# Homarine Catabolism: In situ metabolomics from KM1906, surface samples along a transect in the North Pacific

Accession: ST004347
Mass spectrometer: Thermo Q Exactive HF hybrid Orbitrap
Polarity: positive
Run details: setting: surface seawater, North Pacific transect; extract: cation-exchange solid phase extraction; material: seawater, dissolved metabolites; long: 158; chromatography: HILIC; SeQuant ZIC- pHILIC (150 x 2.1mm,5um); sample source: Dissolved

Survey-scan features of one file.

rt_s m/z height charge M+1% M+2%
1040 197.153 1.7e4 - - -
1040 89.060 1.6e4 - - -
1041 399.891 6.8e4 - - -
1041 142.948 5.4e4 - - -
1041 422.869 4.8e4 - - -
1041 268.893 2.4e4 - - -
1041 375.937 2.3e4 - - -
1042 356.880 3.3e4 - - -
1042 136.112 1.6e4 - - -
1043 300.885 3.4e4 - - -
1043 416.861 2.0e4 - - -
1043 109.076 1.8e4 - - -
1043 242.907 1.6e4 - - -
1044 120.972 2.5e4 - - -
1044 506.853 1.7e4 - - -
1046 203.955 3.9e4 - - -
1046 296.918 1.6e4 - - -
1046 174.112 1.6e4 - - -
1047 234.918 5.7e4 - - -
1047 240.918 3.1e4 - - -
1047 136.950 2.7e4 - - -
1047 186.952 2.3e4 - - -
1048 278.903 8.0e4 - - -
1048 186.944 2.5e4 - - -
1048 468.942 2.0e4 - - -
1049 220.925 4.5e4 - - -
1049 140.959 3.9e4 - - -
1049 678.826 1.6e4 - - -
1051 144.927 7.5e4 - - -
1051 162.929 6.9e4 - - -
1052 168.946 6.9e4 - - -
1052 218.936 5.1e4 - - -
1052 208.934 2.0e4 - - -
1052 338.870 1.9e4 - - -
1052 274.910 1.7e4 - - -
1052 277.098 1.7e4 - - -
1053 78.956 3.0e4 - - -
1054 202.922 7.0e4 - - -
1054 124.041 2.5e4 - - -
1056 452.881 2.1e4 - - -
1056 172.169 1.6e4 - - -
1057 111.117 1.8e4 - - -
1059 265.177 1.9e4 - - -
1059 179.064 1.6e4 - - -
1060 96.056 7.7e4 - - -
1060 70.041 3.4e4 - - -
1060 213.077 2.8e4 - - -
1060 107.061 2.6e4 - - -
1060 120.081 1.9e4 - - -
1060 174.112 1.7e4 - - -
1061 97.040 7.1e4 - - -
1061 85.051 5.9e4 - - -
1061 159.022 5.7e4 - - -
1061 120.056 4.9e4 - - -
1061 111.056 4.7e4 - - -
1061 662.768 2.2e4 - - -
1061 124.051 2.1e4 - - -
1061 117.102 2.1e4 - - -
1061 136.062 2.0e4 - - -
1061 129.091 1.9e4 - - -
1061 403.874 1.6e4 - - -
1061 134.096 1.6e4 - - -
1062 97.051 2.6e4 - - -
1062 144.081 2.6e4 - - -
1062 584.791 2.4e4 - - -
1062 123.081 1.6e4 - - -
1062 232.114 1.6e4 - - -
1063 264.892 4.9e4 - - -
1063 520.355 2.6e4 - - -
1063 590.715 2.2e4 - - -
1063 125.082 2.1e4 - - -
1063 86.097 2.1e4 - - -
1063 166.050 1.7e4 - - -
1063 284.294 1.7e4 - - -
1064 136.022 9.2e4 - - -
1064 300.844 6.1e4 - - -
1064 77.039 4.8e4 - - -
1064 69.045 3.9e4 - - -
1064 384.829 3.7e4 - - -
1064 231.159 3.3e4 - - -
1064 484.832 2.0e4 - - -
1064 158.117 1.8e4 - - -
1064 211.062 1.7e4 - - -
1064 381.854 1.6e4 - - -
1065 307.946 1.1e5 - - -
1065 360.906 1.1e5 - - -
1065 285.964 6.8e4 - - -
1065 547.845 4.0e4 - - -
1065 123.117 3.5e4 - - -
1065 352.936 2.9e4 - - -
1065 344.929 2.9e4 - - -
1065 357.892 2.8e4 - - -
1065 540.741 2.4e4 - - -
1065 303.903 2.3e4 - - -
1065 135.067 2.2e4 - - -
1065 286.874 2.1e4 - - -
1065 150.091 2.0e4 - - -
1066 771.783 4.5e4 - - -
1066 167.107 3.6e4 - - -
1066 304.248 3.5e4 - - -
